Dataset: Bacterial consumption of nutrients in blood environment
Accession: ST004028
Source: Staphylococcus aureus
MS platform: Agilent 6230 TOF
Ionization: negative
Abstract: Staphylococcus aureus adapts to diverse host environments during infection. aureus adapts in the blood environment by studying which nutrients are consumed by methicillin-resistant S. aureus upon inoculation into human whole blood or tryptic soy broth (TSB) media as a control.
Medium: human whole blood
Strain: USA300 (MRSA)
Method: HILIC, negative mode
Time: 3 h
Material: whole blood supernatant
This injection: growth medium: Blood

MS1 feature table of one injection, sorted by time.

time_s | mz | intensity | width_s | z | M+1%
70 | 291.040 | 2.7e4 | 8 | - | -
70 | 459.205 | 2.6e4 | 6 | - | -
70 | 484.281 | 2.6e4 | 6 | - | -
70 | 406.034 | 2.3e4 | 10 | - | -
70 | 594.325 | 1.9e4 | 4 | - | -
70 | 641.020 | 1.3e4 | 8 | - | -
70 | 529.130 | 1.3e4 | 8 | - | -
70 | 265.142 | 1.1e4 | 9 | - | -
70 | 260.106 | 1.1e4 | 6 | - | -
70 | 435.248 | 1.1e4 | 10 | - | -
70 | 525.177 | 9.6e3 | 8 | - | -
70 | 432.987 | 8.8e3 | 8 | - | -
71 | 180.991 | 3.1e4 | 8 | - | -
71 | 1066.014 | 2.9e4 | 9 | - | -
71 | 498.289 | 2.3e4 | 6 | - | -
71 | 264.740 | 2.3e4 | 19 | - | -
71 | 270.736 | 2.0e4 | 19 | - | -
71 | 171.018 | 1.5e4 | 7 | - | -
71 | 293.051 | 1.5e4 | 10 | - | -
71 | 317.116 | 1.3e4 | 8 | - | -
71 | 250.976 | 1.2e4 | 10 | - | -
71 | 438.115 | 1.2e4 | 13 | - | -
71 | 300.033 | 1.2e4 | 6 | - | -
72 | 122.983 | 3.1e4 | 11 | - | -
72 | 180.053 | 2.6e4 | 8 | - | -
72 | 220.788 | 2.4e4 | 6 | - | -
72 | 305.854 | 2.4e4 | 9 | - | -
72 | 307.852 | 2.4e4 | 9 | - | -
72 | 162.975 | 2.1e4 | 4 | - | -
72 | 301.020 | 2.1e4 | 7 | - | -
72 | 57.034 | 1.6e4 | 11 | - | -
72 | 383.068 | 1.5e4 | 6 | - | -
72 | 213.888 | 1.4e4 | 4 | - | -
72 | 375.138 | 1.3e4 | 6 | - | -
72 | 239.000 | 1.3e4 | 9 | - | -
72 | 253.069 | 1.2e4 | 9 | - | -
72 | 409.124 | 1.2e4 | 6 | - | -
72 | 292.058 | 9.2e3 | 9 | - | -
72 | 257.817 | 9.1e3 | 20 | - | -
72 | 159.023 | 8.7e3 | 5 | - | -
73 | 339.057 | 3.0e4 | 4 | - | -
73 | 239.078 | 2.4e4 | 14 | - | -
73 | 249.864 | 2.0e4 | 6 | - | -
73 | 251.861 | 2.0e4 | 11 | - | -
73 | 144.024 | 1.8e4 | 6 | - | -
73 | 130.994 | 1.4e4 | 14 | - | -
73 | 265.858 | 1.2e4 | 4 | - | -
73 | 305.028 | 1.2e4 | 6 | - | -
73 | 98.966 | 9.3e3 | 11 | - | -
73 | 253.859 | 8.2e3 | 7 | - | -
74 | 347.029 | 2.4e4 | 5 | - | -
74 | 427.014 | 2.0e4 | 6 | - | -
74 | 212.022 | 1.9e4 | 7 | - | -
74 | 281.050 | 1.8e4 | 7 | - | -
74 | 251.045 | 1.5e4 | 8 | - | -
74 | 352.069 | 1.4e4 | 6 | - | -
74 | 442.983 | 1.0e4 | 13 | - | -
75 | 421.002 | 3.3e4 | 9 | - | -
75 | 288.041 | 2.9e4 | 6 | - | -
75 | 619.037 | 2.9e4 | 7 | - | -
75 | 145.921 | 1.7e4 | 11 | - | -
75 | 635.013 | 1.4e4 | 8 | - | -
75 | 115.919 | 1.2e4 | 8 | - | -
75 | 264.942 | 1.0e4 | 9 | - | -
76 | 630.141 | 3.2e4 | 5 | - | -
76 | 72.992 | 2.2e4 | 17 | - | -
76 | 608.162 | 1.3e4 | 7 | - | -
76 | 652.123 | 9.2e3 | 8 | - | -
76 | 1021.590 | 8.9e3 | 7 | - | -
77 | 646.257 | 3.6e4 | 4 | 1 | 37
77 | 1107.047 | 3.2e4 | 7 | - | -
77 | 283.053 | 1.5e4 | 8 | - | -
77 | 624.335 | 1.4e4 | 6 | - | -
77 | 672.239 | 1.3e4 | 7 | - | -
77 | 1010.027 | 1.0e4 | 8 | - | -
78 | 204.042 | 3.3e4 | 6 | - | -
78 | 452.091 | 3.0e4 | 8 | - | -
78 | 75.008 | 1.8e4 | 15 | - | -
78 | 172.029 | 1.5e4 | 5 | - | -
78 | 454.093 | 1.5e4 | 5 | - | -
78 | 249.963 | 1.2e4 | 18 | - | -
78 | 490.172 | 6.5e3 | 8 | - | -
79 | 443.177 | 3.6e4 | 10 | 1 | 27
79 | 199.968 | 3.5e4 | 9 | - | -
79 | 362.068 | 2.5e4 | 7 | - | -
79 | 152.015 | 2.0e4 | 15 | - | -
79 | 473.160 | 1.5e4 | 6 | - | -
79 | 385.062 | 1.4e4 | 4 | - | -
79 | 178.043 | 1.4e4 | 8 | - | -
79 | 303.069 | 1.3e4 | 4 | - | -
79 | 479.153 | 1.0e4 | 6 | - | -
79 | 540.098 | 9.1e3 | 4 | - | -
79 | 259.814 | 7.0e3 | 6 | - | -
80 | 326.079 | 2.7e4 | 8 | - | -
80 | 306.072 | 1.2e4 | 9 | - | -
80 | 475.204 | 9.8e3 | 6 | - | -
80 | 464.299 | 8.5e3 | 4 | - | -
80 | 131.043 | 6.9e3 | 4 | - | -
81 | 392.134 | 3.0e4 | 5 | - | -
81 | 327.067 | 3.0e4 | 6 | - | -
81 | 244.063 | 2.2e4 | 7 | - | -
81 | 116.033 | 2.1e4 | 16 | - | -
81 | 582.312 | 1.7e4 | 4 | - | -
81 | 201.966 | 1.5e4 | 9 | - | -
81 | 410.139 | 1.5e4 | 6 | - | -
81 | 420.136 | 1.3e4 | 6 | - | -
81 | 221.025 | 1.3e4 | 8 | - | -
81 | 207.959 | 1.2e4 | 6 | - | -
81 | 209.960 | 1.1e4 | 4 | - | -
81 | 521.191 | 9.9e3 | 4 | - | -
81 | 467.141 | 8.0e3 | 5 | - | -
82 | 130.048 | 3.5e4 | 15 | - | -
82 | 487.191 | 3.3e4 | 5 | - | -
82 | 290.873 | 2.9e4 | 6 | - | -
82 | 288.876 | 2.9e4 | 7 | - | -
82 | 280.089 | 2.7e4 | 7 | - | -
82 | 112.038 | 2.2e4 | 9 | - | -
82 | 132.029 | 1.9e4 | 10 | - | -
82 | 394.118 | 1.8e4 | 7 | - | -
82 | 261.059 | 1.6e4 | 8 | - | -
82 | 461.206 | 1.5e4 | 5 | - | -
82 | 262.079 | 1.3e4 | 6 | - | -
82 | 465.161 | 1.3e4 | 4 | - | -
82 | 214.011 | 1.3e4 | 9 | - | -
82 | 300.062 | 1.2e4 | 10 | - | -
82 | 427.173 | 1.1e4 | 7 | - | -
82 | 302.062 | 9.9e3 | 10 | - | -
82 | 224.047 | 9.1e3 | 10 | - | -
82 | 292.870 | 8.9e3 | 11 | - | -
82 | 338.085 | 8.5e3 | 6 | - | -
82 | 588.365 | 8.4e3 | 6 | - | -
82 | 489.200 | 7.6e3 | 8 | - | -
82 | 394.979 | 7.5e3 | 4 | - | -
82 | 171.058 | 7.1e3 | 6 | - | -
82 | 507.177 | 6.2e3 | 4 | - | -
83 | 204.088 | 3.4e4 | 5 | - | -
83 | 72.942 | 3.4e4 | 8 | - | -
83 | 228.104 | 3.4e4 | 4 | - | -
83 | 341.088 | 3.3e4 | 4 | - | -
83 | 138.859 | 3.1e4 | 10 | - | -
83 | 184.020 | 2.9e4 | 5 | - | -
83 | 290.095 | 2.8e4 | 5 | - | -
83 | 197.028 | 1.9e4 | 16 | - | -
83 | 405.141 | 1.5e4 | 7 | - | -
83 | 225.888 | 1.5e4 | 11 | - | -
83 | 539.272 | 1.4e4 | 7 | - | -
83 | 393.130 | 1.4e4 | 4 | - | -
83 | 554.284 | 1.3e4 | 6 | - | -
83 | 424.157 | 1.3e4 | 5 | - | -
83 | 227.884 | 1.3e4 | 6 | - | -
83 | 171.015 | 1.2e4 | 8 | - | -
83 | 199.032 | 1.2e4 | 6 | - | -
83 | 253.059 | 1.1e4 | 5 | - | -
83 | 488.186 | 1.0e4 | 8 | - | -
83 | 80.214 | 9.1e3 | 10 | - | -
84 | 254.077 | 3.3e4 | 9 | - | -
84 | 198.806 | 3.0e4 | 8 | - | -
84 | 138.862 | 2.6e4 | 10 | - | -
84 | 407.163 | 2.1e4 | 5 | - | -
84 | 196.809 | 2.1e4 | 9 | - | -
84 | 390.175 | 2.0e4 | 12 | - | -
84 | 157.861 | 1.9e4 | 14 | - | -
84 | 130.955 | 1.7e4 | 33 | - | -
84 | 108.901 | 1.6e4 | 23 | - | -
84 | 200.803 | 1.5e4 | 7 | - | -
84 | 203.798 | 1.4e4 | 8 | - | -
84 | 110.898 | 1.2e4 | 11 | - | -
84 | 229.107 | 1.2e4 | 4 | - | -
84 | 252.069 | 1.1e4 | 5 | - | -
84 | 412.132 | 1.1e4 | 7 | - | -
84 | 571.495 | 1.1e4 | 8 | - | -
84 | 96.921 | 9.9e3 | 12 | - | -
84 | 426.150 | 8.9e3 | 9 | - | -
84 | 74.940 | 8.0e3 | 7 | - | -
84 | 177.834 | 6.3e3 | 7 | - | -
85 | 164.834 | 2.7e4 | 12 | - | -
85 | 334.113 | 2.7e4 | 6 | - | -
85 | 169.023 | 2.0e4 | 11 | - | -
85 | 959.979 | 1.6e4 | 53 | - | -
85 | 371.082 | 1.1e4 | 4 | - | -
85 | 588.199 | 9.9e3 | 5 | - | -
85 | 80.208 | 9.5e3 | 7 | - | -
85 | 735.453 | 7.0e3 | 5 | - | -
86 | 209.807 | 3.6e4 | 17 | - | -
86 | 207.811 | 2.6e4 | 18 | - | -
86 | 84.975 | 1.7e4 | 35 | - | -
86 | 211.804 | 1.7e4 | 17 | - | -
86 | 151.873 | 7.6e3 | 8 | - | -
88 | 216.778 | 1.6e4 | 5 | - | -
88 | 214.781 | 1.5e4 | 5 | - | -
88 | 378.923 | 1.1e4 | 8 | - | -
88 | 1037.999 | 9.0e3 | 13 | - | -
88 | 1021.586 | 8.6e3 | 8 | - | -
89 | 425.108 | 2.9e4 | 5 | - | -
89 | 350.111 | 1.2e4 | 10 | - | -
89 | 264.932 | 8.7e3 | 4 | - | -
90 | 333.068 | 3.6e4 | 9 | - | -
90 | 188.991 | 2.7e4 | 12 | - | -
90 | 199.967 | 2.5e4 | 6 | - | -
90 | 345.085 | 2.3e4 | 9 | - | -
90 | 494.116 | 1.9e4 | 6 | - | -
90 | 367.995 | 1.8e4 | 6 | - | -
90 | 361.065 | 1.5e4 | 11 | - | -
90 | 230.015 | 1.4e4 | 11 | - | -
90 | 265.899 | 1.1e4 | 4 | - | -
91 | 223.045 | 3.5e4 | 5 | - | -
91 | 370.080 | 2.7e4 | 18 | - | -
91 | 455.009 | 2.5e4 | 4 | - | -
91 | 271.066 | 2.0e4 | 10 | - | -
91 | 324.086 | 1.9e4 | 10 | - | -
91 | 304.000 | 1.2e4 | 9 | - | -
91 | 232.046 | 1.1e4 | 5 | - | -
91 | 80.214 | 9.1e3 | 5 | - | -
92 | 138.861 | 3.6e4 | 9 | - | -
92 | 366.108 | 2.9e4 | 12 | - | -
92 | 281.020 | 2.5e4 | 12 | - | -
92 | 286.981 | 2.3e4 | 12 | - | -
92 | 552.987 | 2.1e4 | 5 | - | -
92 | 269.128 | 1.6e4 | 6 | - | -
92 | 320.078 | 1.6e4 | 4 | - | -
92 | 352.085 | 1.5e4 | 15 | - | -
92 | 408.138 | 1.2e4 | 6 | - | -
92 | 282.074 | 1.2e4 | 10 | - | -
92 | 251.055 | 1.0e4 | 7 | - | -
93 | 264.077 | 3.6e4 | 7 | - | -
93 | 1053.873 | 3.5e4 | 12 | 1 | 23
93 | 180.835 | 3.4e4 | 8 | - | -
93 | 571.256 | 2.6e4 | 8 | - | -
93 | 222.789 | 2.3e4 | 8 | - | -
93 | 427.178 | 2.2e4 | 4 | - | -
93 | 597.182 | 2.2e4 | 4 | - | -
93 | 468.140 | 2.2e4 | 4 | - | -
93 | 585.269 | 2.2e4 | 6 | - | -
93 | 427.104 | 2.0e4 | 4 | - | -
93 | 385.073 | 1.9e4 | 8 | - | -
93 | 224.788 | 1.8e4 | 9 | - | -
93 | 238.984 | 1.8e4 | 6 | - | -
93 | 652.360 | 1.8e4 | 7 | - | -
93 | 682.337 | 1.6e4 | 5 | - | -
93 | 241.008 | 1.5e4 | 13 | - | -
93 | 455.210 | 1.4e4 | 4 | - | -
93 | 394.111 | 1.4e4 | 5 | - | -
93 | 351.071 | 1.4e4 | 18 | - | -
93 | 508.222 | 1.4e4 | 5 | - | -
93 | 514.271 | 1.3e4 | 4 | - | -
93 | 220.790 | 1.0e4 | 7 | - | -
93 | 482.154 | 7.2e3 | 13 | - | -
94 | 254.980 | 3.5e4 | 34 | - | -
94 | 482.933 | 3.1e4 | 17 | - | -
94 | 461.212 | 2.3e4 | 8 | - | -
94 | 230.997 | 2.1e4 | 9 | - | -
94 | 289.998 | 1.7e4 | 6 | - | -
94 | 602.892 | 1.4e4 | 8 | - | -
94 | 413.086 | 1.2e4 | 11 | - | -
94 | 415.111 | 1.1e4 | 5 | - | -
94 | 232.831 | 1.0e4 | 8 | - | -
94 | 753.389 | 7.2e3 | 4 | - | -
95 | 364.121 | 3.4e4 | 14 | - | -
95 | 154.925 | 2.4e4 | 9 | - | -
95 | 387.079 | 1.9e4 | 4 | - | -
95 | 98.971 | 9.7e3 | 8 | - | -
95 | 284.046 | 8.8e3 | 14 | - | -
95 | 234.829 | 8.7e3 | 4 | - | -
95 | 496.299 | 8.0e3 | 7 | - | -
95 | 239.049 | 7.9e3 | 9 | - | -
96 | 314.906 | 2.3e4 | 7 | - | -
96 | 630.817 | 2.0e4 | 5 | - | -
96 | 532.839 | 1.7e4 | 6 | - | -
96 | 510.858 | 1.6e4 | 5 | - | -
96 | 154.964 | 1.5e4 | 8 | - | -
96 | 497.288 | 1.4e4 | 9 | - | -
96 | 798.848 | 1.1e4 | 6 | - | -
96 | 156.923 | 9.3e3 | 4 | - | -
96 | 558.974 | 8.6e3 | 4 | - | -
97 | 237.984 | 3.4e4 | 49 | - | -
97 | 624.328 | 2.8e4 | 17 | 1 | 38
97 | 390.884 | 2.1e4 | 4 | - | -
97 | 638.345 | 2.0e4 | 11 | 1 | 47
97 | 700.869 | 1.9e4 | 9 | - | -
97 | 557.133 | 1.3e4 | 7 | - | -
97 | 449.174 | 1.1e4 | 11 | - | -
97 | 302.028 | 1.1e4 | 8 | - | -
97 | 572.989 | 1.1e4 | 4 | - | -
97 | 354.097 | 1.1e4 | 11 | - | -
97 | 380.088 | 1.0e4 | 5 | - | -
97 | 238.921 | 1.0e4 | 7 | - | -
97 | 343.052 | 1.0e4 | 10 | - | -
98 | 369.069 | 3.3e4 | 4 | - | -
98 | 678.888 | 2.3e4 | 17 | - | -
98 | 319.054 | 2.2e4 | 6 | - | -
98 | 596.884 | 1.4e4 | 12 | - | -
98 | 349.057 | 1.3e4 | 7 | - | -
98 | 455.106 | 1.2e4 | 9 | - | -
98 | 481.190 | 1.2e4 | 6 | - | -
98 | 151.023 | 6.9e3 | 6 | - | -
99 | 1057.895 | 3.4e4 | 135 | 1 | 32
99 | 138.970 | 3.4e4 | 29 | - | -
99 | 346.080 | 3.0e4 | 5 | - | -
99 | 322.994 | 2.2e4 | 4 | - | -
99 | 287.048 | 2.1e4 | 6 | - | -
99 | 356.065 | 2.0e4 | 8 | - | -
99 | 440.136 | 1.3e4 | 4 | - | -
99 | 138.885 | 1.2e4 | 7 | - | -
99 | 79.957 | 1.0e4 | 10 | - | -
99 | 399.090 | 9.8e3 | 4 | - | -
99 | 254.064 | 9.7e3 | 4 | - | -
99 | 536.224 | 8.9e3 | 8 | - | -
99 | 304.007 | 8.7e3 | 4 | - | -
100 | 514.279 | 3.6e4 | 4 | - | -
100 | 453.034 | 2.9e4 | 10 | - | -
100 | 597.290 | 2.5e4 | 15 | 1 | 38
100 | 484.102 | 2.2e4 | 11 | - | -
100 | 619.285 | 1.8e4 | 6 | - | -
100 | 1045.991 | 1.7e4 | 5 | - | -
100 | 1017.971 | 1.6e4 | 11 | - | -
100 | 474.113 | 1.5e4 | 8 | - | -
100 | 599.308 | 1.5e4 | 4 | - | -
100 | 563.109 | 1.4e4 | 4 | - | -
100 | 595.282 | 1.4e4 | 6 | - | -
100 | 500.972 | 1.3e4 | 6 | - | -
100 | 629.026 | 9.1e3 | 5 | - | -
101 | 439.016 | 3.3e4 | 11 | - | -
101 | 641.076 | 2.6e4 | 4 | - | -
101 | 717.114 | 1.6e4 | 4 | - | -
101 | 686.178 | 1.3e4 | 8 | - | -
101 | 550.102 | 1.2e4 | 6 | - | -
101 | 523.086 | 1.2e4 | 5 | - | -
101 | 767.383 | 1.1e4 | 5 | - | -
101 | 937.138 | 1.1e4 | 5 | - | -
101 | 647.064 | 9.0e3 | 4 | - | -
102 | 142.927 | 3.0e4 | 6 | - | -
102 | 719.204 | 2.6e4 | 8 | - | -
102 | 146.922 | 2.4e4 | 6 | - | -
102 | 839.161 | 1.9e4 | 8 | - | -
102 | 116.926 | 1.4e4 | 5 | - | -
102 | 146.954 | 1.3e4 | 4 | - | -
103 | 748.941 | 9.2e3 | 7 | - | -
104 | 353.080 | 3.2e4 | 7 | - | -
104 | 359.110 | 3.1e4 | 10 | - | -
104 | 650.961 | 3.1e4 | 10 | - | -
104 | 463.198 | 2.2e4 | 8 | - | -
104 | 281.016 | 1.9e4 | 6 | - | -
104 | 481.074 | 1.9e4 | 5 | - | -
104 | 440.146 | 1.7e4 | 8 | - | -
104 | 602.252 | 1.7e4 | 14 | - | -
104 | 516.210 | 1.7e4 | 5 | - | -
104 | 431.144 | 1.4e4 | 5 | - | -
104 | 345.080 | 1.3e4 | 8 | - | -
104 | 348.084 | 1.2e4 | 4 | - | -
104 | 389.081 | 1.2e4 | 13 | - | -
104 | 657.307 | 1.1e4 | 5 | - | -
104 | 739.381 | 1.1e4 | 11 | - | -
104 | 326.059 | 9.8e3 | 4 | - | -
105 | 610.313 | 3.4e4 | 7 | - | -
105 | 668.351 | 3.2e4 | 13 | - | -
105 | 375.020 | 2.9e4 | 7 | - | -
105 | 387.075 | 2.5e4 | 14 | - | -
105 | 382.100 | 2.4e4 | 19 | - | -
105 | 368.097 | 2.3e4 | 19 | - | -
105 | 642.300 | 2.3e4 | 6 | - | -
105 | 279.028 | 2.2e4 | 9 | - | -
105 | 656.312 | 2.2e4 | 8 | - | -
105 | 369.077 | 2.1e4 | 8 | - | -
105 | 485.221 | 2.1e4 | 9 | - | -
105 | 302.016 | 1.9e4 | 7 | - | -
105 | 375.107 | 1.6e4 | 9 | - | -
105 | 557.264 | 1.5e4 | 7 | - | -
105 | 496.185 | 1.5e4 | 5 | - | -
105 | 112.039 | 1.3e4 | 4 | - | -
105 | 670.318 | 1.2e4 | 8 | - | -
105 | 518.225 | 1.2e4 | 7 | - | -
105 | 449.182 | 1.1e4 | 6 | - | -
105 | 212.014 | 1.0e4 | 8 | - | -
105 | 473.224 | 1.0e4 | 12 | - | -
105 | 530.237 | 1.0e4 | 10 | - | -
105 | 378.077 | 9.2e3 | 6 | - | -
106 | 321.026 | 3.3e4 | 10 | - | -
106 | 180.049 | 2.8e4 | 7 | - | -
106 | 543.259 | 2.3e4 | 13 | - | -
106 | 466.179 | 2.2e4 | 14 | - | -
106 | 376.091 | 2.1e4 | 9 | - | -
106 | 158.950 | 1.8e4 | 9 | - | -
106 | 398.105 | 1.8e4 | 15 | - | -
106 | 290.003 | 1.6e4 | 8 | - | -
106 | 611.304 | 1.5e4 | 13 | - | -
106 | 290.085 | 1.4e4 | 11 | - | -
106 | 458.118 | 1.4e4 | 11 | - | -
106 | 669.344 | 1.3e4 | 11 | - | -
106 | 531.238 | 1.3e4 | 7 | - | -
106 | 249.966 | 1.3e4 | 25 | - | -
106 | 445.190 | 1.3e4 | 11 | - | -
106 | 628.292 | 1.1e4 | 10 | - | -
106 | 269.126 | 1.1e4 | 5 | - | -
106 | 482.160 | 1.0e4 | 5 | - | -
107 | 238.919 | 3.3e4 | 9 | - | -
107 | 261.035 | 3.2e4 | 7 | - | -
107 | 774.330 | 3.1e4 | 11 | 1 | 50
107 | 471.134 | 3.1e4 | 7 | - | -
107 | 111.002 | 3.0e4 | 24 | - | -
107 | 495.205 | 2.7e4 | 16 | - | -
